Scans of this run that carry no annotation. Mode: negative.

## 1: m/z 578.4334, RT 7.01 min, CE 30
125.0240   8.6
134.9761   8.8
148.9915   14.7
152.9863   18.7
164.9862   38.3
165.9903   11.1
206.9972   14.1
225.0077   100.0
226.0098   30.3
277.2179   4.9
278.2213   11.1
299.0451   22.8
300.0484   13.2
578.4304   35.3

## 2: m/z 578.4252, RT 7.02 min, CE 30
125.0238   6.2
126.0267   4.7
148.9912   8.1
152.9863   13.2
164.9862   34.2
206.9976   8.6
225.0076   100.0
226.0107   30.0
278.2211   4.7
299.0459   21.1
300.0482   14.2
578.4284   44.5

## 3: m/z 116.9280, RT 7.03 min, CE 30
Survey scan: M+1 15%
100.9251   100.0

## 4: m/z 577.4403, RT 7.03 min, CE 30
125.0239   7.4
134.9755   6.1
148.9911   9.8
152.9862   13.4
164.9860   31.3
206.9965   12.0
225.0078   100.0
277.2168   11.5
299.0448   31.7
577.4451   11.6

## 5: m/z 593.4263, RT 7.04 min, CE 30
152.9954   49.8
241.0121   44.0
277.2175   100.0
315.0491   25.3
413.2113   10.3

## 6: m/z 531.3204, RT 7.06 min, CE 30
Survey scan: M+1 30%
178.8840   49.4
249.0607   14.0
267.0691   9.6
281.2486   100.0
531.3220   24.5

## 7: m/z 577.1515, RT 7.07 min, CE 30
125.0242   5.1
148.9910   7.6
152.9861   10.3
164.9865   22.9
206.9968   9.4
225.0077   100.0
225.1001   4.1
277.2178   9.5
299.0443   19.6
409.2947   5.9
577.1547   27.9

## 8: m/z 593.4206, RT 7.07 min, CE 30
152.9956   55.1
223.0031   3.2
241.0122   43.9
277.2177   100.0
315.0487   26.6
413.2115   10.1
593.4149   3.2

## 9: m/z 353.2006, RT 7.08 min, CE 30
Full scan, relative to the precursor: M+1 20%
191.0563   20.5
353.2014   100.0

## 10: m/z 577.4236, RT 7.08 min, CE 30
122.9752   5.9
125.0242   7.4
134.9758   5.7
148.9910   5.4
152.9860   10.5
164.9863   31.6
206.9979   10.3
225.0075   100.0
277.2176   14.1
299.0449   26.2
409.2951   6.3
577.4232   29.3

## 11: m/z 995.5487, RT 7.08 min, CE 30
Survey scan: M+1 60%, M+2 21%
187.1340   47.1
533.3010   33.3
633.6689   5.7
661.3471   11.4
735.3805   53.8
905.5125   100.0

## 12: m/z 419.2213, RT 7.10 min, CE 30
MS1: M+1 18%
251.2017   100.0

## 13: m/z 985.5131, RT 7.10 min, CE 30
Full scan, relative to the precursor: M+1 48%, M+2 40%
658.4297   3.5
803.0721   4.9
985.5209   100.0

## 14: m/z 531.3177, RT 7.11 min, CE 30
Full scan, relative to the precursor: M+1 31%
178.8832   40.6
249.0634   14.7
267.0739   9.2
281.2489   100.0
308.2986   4.9
531.3190   47.4

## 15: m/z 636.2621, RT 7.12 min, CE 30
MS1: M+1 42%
116.9281   100.0

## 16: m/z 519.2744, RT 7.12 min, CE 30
319.2261   12.2
351.2546   100.0
353.8348   3.4

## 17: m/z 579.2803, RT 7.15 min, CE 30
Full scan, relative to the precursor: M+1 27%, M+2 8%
164.9859   6.1
166.9808   1.3
206.9961   1.4
225.0083   11.7
226.0105   1.6
227.0045   2.6
249.9791   0.8
299.0452   2.4
301.0435   1.9
411.3062   2.3
574.1524   0.7
579.2833   100.0

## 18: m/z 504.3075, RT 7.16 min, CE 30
279.2342   100.0

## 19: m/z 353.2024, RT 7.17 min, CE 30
149.0975   20.3
191.0546   28.3
353.2015   100.0

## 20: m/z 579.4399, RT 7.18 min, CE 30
122.9759   6.6
125.0241   6.3
134.9758   4.4
148.9906   8.6
152.9863   14.2
164.9863   23.7
206.9965   13.4
225.0070   100.0
243.0182   12.2
279.2327   16.0
299.0436   25.6
411.3132   4.2
579.4460   22.7

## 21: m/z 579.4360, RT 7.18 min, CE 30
125.0238   8.2
134.9751   4.3
148.9905   6.8
152.9863   11.1
164.9863   21.9
182.9973   4.3
206.9966   8.9
225.0076   100.0
243.0178   7.7
279.2331   14.4
299.0447   21.4
579.4283   11.7

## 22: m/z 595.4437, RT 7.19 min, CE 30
152.9956   100.0
153.0654   3.1
171.0057   3.4
223.0015   15.8
241.0115   34.4
259.0227   3.4
279.2332   87.8
279.3372   3.1
315.0488   38.7

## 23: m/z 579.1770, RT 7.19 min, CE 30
125.0241   6.8
134.9755   4.3
148.9906   6.9
152.9854   10.3
164.9863   20.7
182.9976   5.5
206.9967   9.1
225.0076   100.0
243.0178   9.1
279.2331   15.5
299.0447   23.2

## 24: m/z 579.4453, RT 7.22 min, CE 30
122.9755   4.7
125.0244   5.2
148.9915   8.8
152.9861   12.7
164.9861   24.0
182.9967   5.8
206.9962   12.6
225.0076   100.0
225.1032   4.0
243.0188   14.3
279.2334   16.5
299.0453   26.4
579.4484   17.2

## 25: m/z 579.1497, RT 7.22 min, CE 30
125.0241   5.6
148.9908   8.0
152.9863   10.3
164.9860   23.1
182.9969   5.6
206.9972   9.4
225.0075   100.0
243.0181   10.7
279.2336   13.2
299.0447   23.2

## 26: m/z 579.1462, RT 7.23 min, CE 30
125.0243   6.1
134.9752   4.2
148.9912   6.2
152.9863   12.6
164.9860   21.8
182.9962   5.1
206.9971   10.5
225.0077   100.0
243.0182   10.5
279.2327   16.5
299.0448   23.1
579.1422   15.5

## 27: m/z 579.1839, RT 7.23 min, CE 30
122.9752   3.8
125.0241   5.0
134.9752   4.5
148.9912   6.0
152.9860   10.5
164.9865   20.4
182.9965   5.0
206.9964   11.6
225.0074   100.0
243.0178   8.4
279.2328   13.8
299.0446   20.1

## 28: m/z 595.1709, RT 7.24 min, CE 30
152.9955   100.0
171.0061   3.5
223.0014   17.3
241.0119   37.7
279.2333   93.1
315.0490   36.0
333.0599   3.4

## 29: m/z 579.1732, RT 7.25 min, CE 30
125.0243   6.2
148.9908   5.4
152.9864   10.6
164.9863   28.1
182.9969   4.9
206.9966   10.5
225.0077   100.0
243.0176   10.2
279.2328   14.7
299.0448   22.8
579.1688   9.5

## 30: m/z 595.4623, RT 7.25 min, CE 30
152.9956   100.0
223.0015   16.5
241.0122   41.2
259.0224   3.3
279.2333   94.9
279.3352   5.2
315.0493   36.0
333.0598   3.5

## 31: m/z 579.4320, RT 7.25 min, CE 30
122.9754   4.4
125.0239   7.2
148.9912   8.7
152.9858   15.0
164.9863   24.4
182.9971   4.7
206.9962   9.5
225.0075   100.0
243.0175   7.2
279.2325   15.1
299.0453   24.1
579.4303   18.4

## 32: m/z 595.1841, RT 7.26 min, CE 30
152.9955   100.0
171.0059   3.7
223.0014   17.9
241.0117   40.1
259.0227   3.6
279.2332   93.8
279.3407   3.8
315.0487   40.8
333.0594   3.9

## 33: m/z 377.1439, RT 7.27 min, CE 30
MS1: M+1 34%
100.9332   26.8
116.9284   100.0
156.4368   5.8

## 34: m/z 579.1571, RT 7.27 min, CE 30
125.0239   10.1
148.9913   7.1
152.9858   9.6
164.9857   21.5
182.9961   5.1
206.9972   9.7
225.0073   100.0
243.0182   10.3
279.2334   14.3
299.0445   27.3
579.1592   19.5

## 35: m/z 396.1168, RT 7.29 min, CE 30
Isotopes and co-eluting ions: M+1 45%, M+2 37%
103.9124   18.0
118.8989   100.0
119.9056   18.0
135.9016   23.6

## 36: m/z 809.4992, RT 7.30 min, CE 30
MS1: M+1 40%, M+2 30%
379.2891   100.0

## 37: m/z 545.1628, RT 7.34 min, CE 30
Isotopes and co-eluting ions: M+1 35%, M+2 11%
152.9949   19.9
164.9049   74.6
167.0102   24.7
178.8850   80.0
180.8996   18.5
193.9080   95.1
194.9150   65.3
210.9120   27.2
249.9347   27.1
250.9410   35.6
266.9381   23.1
267.9452   22.4
477.2839   100.0
545.1613   26.4

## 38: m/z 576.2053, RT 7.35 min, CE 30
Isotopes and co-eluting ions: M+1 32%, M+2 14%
100.9329   45.5
152.9969   25.5
164.9040   27.8
171.0068   28.6
206.9148   25.6
236.9259   46.5
402.2431   58.4
466.1478   35.4
467.1532   84.5
468.1620   55.3
485.1637   100.0
540.1854   39.6
558.1954   42.8
576.2057   73.5

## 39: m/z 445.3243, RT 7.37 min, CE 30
185.0224   3.0
277.2177   100.0

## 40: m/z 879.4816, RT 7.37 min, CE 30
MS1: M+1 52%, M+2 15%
152.9957   28.2
277.2171   10.7
433.2366   100.0
445.2368   21.4

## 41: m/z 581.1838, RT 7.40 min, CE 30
164.9035   17.0
205.9103   15.5
206.9172   14.7
225.0068   26.5
227.0050   23.5
235.9181   16.7
236.9260   63.5
277.2173   100.0
301.0427   17.0
310.9638   13.8
445.2363   31.1
473.1417   13.9
490.1430   20.6
581.1888   43.9

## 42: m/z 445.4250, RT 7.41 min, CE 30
185.0222   3.7
277.2177   100.0

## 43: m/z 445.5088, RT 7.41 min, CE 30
277.2177   100.0

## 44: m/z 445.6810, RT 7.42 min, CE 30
185.0221   6.8
277.2175   99.4
278.2209   100.0

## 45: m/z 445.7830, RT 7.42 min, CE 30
185.0215   3.1
277.2176   24.2
278.2209   100.0

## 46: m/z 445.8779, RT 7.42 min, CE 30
185.0220   3.5
277.2173   23.3
278.2209   100.0

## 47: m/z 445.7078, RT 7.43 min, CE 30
185.0222   6.2
277.2175   96.6
277.3106   3.2
278.2209   100.0
278.3372   3.4

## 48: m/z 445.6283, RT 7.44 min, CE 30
185.0226   3.0
277.2175   100.0
278.2214   6.1

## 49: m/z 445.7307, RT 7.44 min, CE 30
185.0223   3.2
277.2175   49.4
277.3227   3.0
278.2209   100.0

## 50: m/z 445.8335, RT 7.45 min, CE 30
185.0226   3.6
277.2177   24.8
278.2210   100.0

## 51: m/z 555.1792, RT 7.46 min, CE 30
122.9753   4.2
125.0240   7.3
148.9912   8.3
152.9861   10.9
164.9858   24.5
182.9963   5.5
206.9970   11.3
225.0076   100.0
243.0178   9.6
255.2333   13.3
299.0442   20.1
555.1780   6.0

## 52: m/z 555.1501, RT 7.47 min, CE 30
122.9751   3.9
125.0239   6.4
134.9756   4.0
148.9910   8.6
152.9860   12.7
164.9861   25.3
182.9970   4.6
206.9973   11.1
225.0075   100.0
243.0184   7.8
255.2336   14.5
299.0445   22.9
555.1478   15.5

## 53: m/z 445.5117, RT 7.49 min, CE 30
277.2175   100.0

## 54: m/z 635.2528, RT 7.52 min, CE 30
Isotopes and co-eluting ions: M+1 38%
473.1952   5.0
483.2235   3.0
490.2012   22.6
505.2273   15.2
516.1802   3.9
527.2144   4.2
529.1870   6.9
548.2094   2.7
559.2376   9.7
575.2319   23.9
576.2400   26.3
603.2298   12.1
635.2525   100.0

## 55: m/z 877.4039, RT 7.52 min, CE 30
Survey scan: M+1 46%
135.0427   8.1
161.0229   4.6
173.0452   59.1
179.0350   14.5
335.0776   9.4
351.0746   6.4
445.2392   5.9
541.3182   20.2
715.3740   100.0
715.5804   3.6
877.4006   20.8

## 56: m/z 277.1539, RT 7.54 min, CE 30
102.2209   62.6
152.5177   100.0

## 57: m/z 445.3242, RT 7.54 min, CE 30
167.0110   3.2
277.2176   100.0

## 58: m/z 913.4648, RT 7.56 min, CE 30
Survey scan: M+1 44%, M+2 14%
277.2172   45.2
445.2369   100.0
445.3915   3.1
913.4642   46.6

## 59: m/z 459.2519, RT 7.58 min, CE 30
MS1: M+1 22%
277.2177   100.0

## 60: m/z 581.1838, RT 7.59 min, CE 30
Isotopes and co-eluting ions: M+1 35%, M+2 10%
116.9278   8.9
152.9957   5.8
163.8962   10.1
171.0056   6.8
178.8837   7.8
206.9175   10.4
235.9199   7.1
236.9274   22.5
277.2175   100.0
445.2370   41.9
473.1393   8.1
533.1580   6.9
545.1641   7.3
581.1832   16.8

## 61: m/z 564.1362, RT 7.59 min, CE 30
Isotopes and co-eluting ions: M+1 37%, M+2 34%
110.9824   8.2
163.8958   27.9
177.9126   45.9
193.9071   100.0
194.9143   10.8
219.9223   20.3
249.9343   51.9
250.9398   19.6
251.9519   11.8
279.2326   15.6
344.3591   5.0
473.1465   8.2
528.1604   83.8

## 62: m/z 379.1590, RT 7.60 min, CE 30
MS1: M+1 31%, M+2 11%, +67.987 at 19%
100.9334   43.6
116.9275   100.0

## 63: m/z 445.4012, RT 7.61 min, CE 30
110.9851   4.1
167.0111   10.1
277.2175   100.0

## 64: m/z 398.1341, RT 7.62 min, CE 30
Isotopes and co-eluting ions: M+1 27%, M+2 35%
103.9121   55.3
118.8987   100.0
119.9068   43.8
135.9029   86.9

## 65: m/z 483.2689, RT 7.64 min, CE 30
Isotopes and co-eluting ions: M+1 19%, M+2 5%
152.9958   15.9
155.0001   3.0
245.0441   6.6
246.0479   3.9
247.0474   4.6
255.2332   100.0

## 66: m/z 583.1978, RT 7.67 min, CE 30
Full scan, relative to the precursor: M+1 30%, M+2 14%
100.9330   37.0
116.9263   27.3
152.9955   55.9
205.9116   33.6
206.9156   37.4
225.0056   22.5
227.0055   38.6
235.9203   22.7
236.9271   86.9
255.2322   29.4
475.1596   37.1
492.1598   44.4
517.1752   21.7
583.1989   100.0

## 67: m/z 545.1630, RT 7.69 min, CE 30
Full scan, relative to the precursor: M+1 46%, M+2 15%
116.9271   11.1
163.8976   15.1
164.9052   100.0
167.0126   21.3
178.8843   13.2
178.9203   17.3
193.9077   88.0
194.9150   50.0
249.9329   25.1
250.9416   17.9
266.9363   10.3
377.2749   9.8
527.1517   12.5
545.1585   12.6

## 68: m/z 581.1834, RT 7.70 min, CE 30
125.0243   4.8
134.9744   4.7
148.9917   4.8
152.9865   12.5
164.9864   23.1
182.9970   5.6
206.9971   8.6
225.0077   100.0
236.9268   7.1
243.0184   10.6
281.2486   16.6
299.0451   23.7
581.1882   13.1

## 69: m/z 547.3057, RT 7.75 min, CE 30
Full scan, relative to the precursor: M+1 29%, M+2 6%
347.2602   6.8
379.2859   100.0

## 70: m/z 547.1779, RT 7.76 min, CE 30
347.2599   7.1
379.2861   100.0

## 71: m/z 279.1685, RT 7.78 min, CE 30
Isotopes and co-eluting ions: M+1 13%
166.9619   100.0

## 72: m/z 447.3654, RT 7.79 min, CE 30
279.2333   100.0

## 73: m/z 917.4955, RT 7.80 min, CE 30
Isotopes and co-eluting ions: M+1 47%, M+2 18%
279.2336   65.7
447.2527   100.0
447.3751   3.7
917.4964   53.7

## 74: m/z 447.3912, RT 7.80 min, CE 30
279.2333   100.0

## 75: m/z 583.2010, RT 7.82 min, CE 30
100.9331   8.7
152.9957   9.3
164.9832   7.7
172.9514   7.0
225.0064   14.7
226.0106   7.8
227.0063   25.8
235.9189   13.2
236.9269   23.4
279.2328   100.0
301.0442   8.7
447.2535   23.1
475.1559   16.3
583.2017   24.0

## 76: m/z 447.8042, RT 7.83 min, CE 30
279.2332   28.0
280.2367   100.0

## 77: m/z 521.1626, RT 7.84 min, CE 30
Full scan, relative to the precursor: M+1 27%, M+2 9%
116.9283   17.8
163.8972   18.4
164.9046   100.0
178.8855   62.8
178.9208   31.6
193.9074   97.1
194.9150   40.2
196.8933   15.3
210.9091   24.0
248.9255   20.4
249.9345   15.0
250.9419   53.9
266.9346   19.8
521.1625   31.1

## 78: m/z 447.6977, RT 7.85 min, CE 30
279.2334   100.0
279.3353   5.5
280.2367   51.3

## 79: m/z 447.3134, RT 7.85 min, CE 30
185.0220   3.6
279.2336   100.0
279.3026   3.4

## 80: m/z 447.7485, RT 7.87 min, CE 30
279.2335   35.4
280.2366   100.0
280.3360   3.1

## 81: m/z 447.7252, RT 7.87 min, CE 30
279.2332   67.8
280.2367   100.0

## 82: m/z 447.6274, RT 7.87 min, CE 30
279.2332   100.0
280.2356   3.0

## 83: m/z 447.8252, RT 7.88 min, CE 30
279.2333   24.5
280.2367   100.0

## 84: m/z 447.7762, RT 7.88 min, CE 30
279.2334   26.5
280.2365   100.0

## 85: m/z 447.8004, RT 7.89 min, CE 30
279.2330   27.9
280.2366   100.0

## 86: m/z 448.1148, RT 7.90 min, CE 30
279.2334   23.1
280.2367   100.0

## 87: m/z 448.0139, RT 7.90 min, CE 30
279.2332   21.8
280.2366   100.0

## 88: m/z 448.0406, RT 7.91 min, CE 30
279.2334   23.1
280.2367   100.0

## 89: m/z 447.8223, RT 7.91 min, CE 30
279.2332   23.0
280.2366   100.0

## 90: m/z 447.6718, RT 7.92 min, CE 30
279.2333   100.0
280.2365   13.8

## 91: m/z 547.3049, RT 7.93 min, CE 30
164.9044   21.9
167.0109   10.5
178.8843   23.3
178.9203   6.4
193.9077   24.0
194.9155   18.6
210.9099   10.0
249.9346   6.3
250.9418   10.0
252.9205   5.8
266.9374   7.3
347.2597   7.6
379.2861   100.0
529.1675   5.8

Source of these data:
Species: Ipomoea batatas
Acquired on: Shimadzu LCMS-9030
Sample: method: reversed-phase C18, negative mode, Shimadzu LCMS-9030 qTOF; strain: Bellevue; material: leaves; extract: 80% methanol; sample source: leaves Biological Replication; number: 2
Study: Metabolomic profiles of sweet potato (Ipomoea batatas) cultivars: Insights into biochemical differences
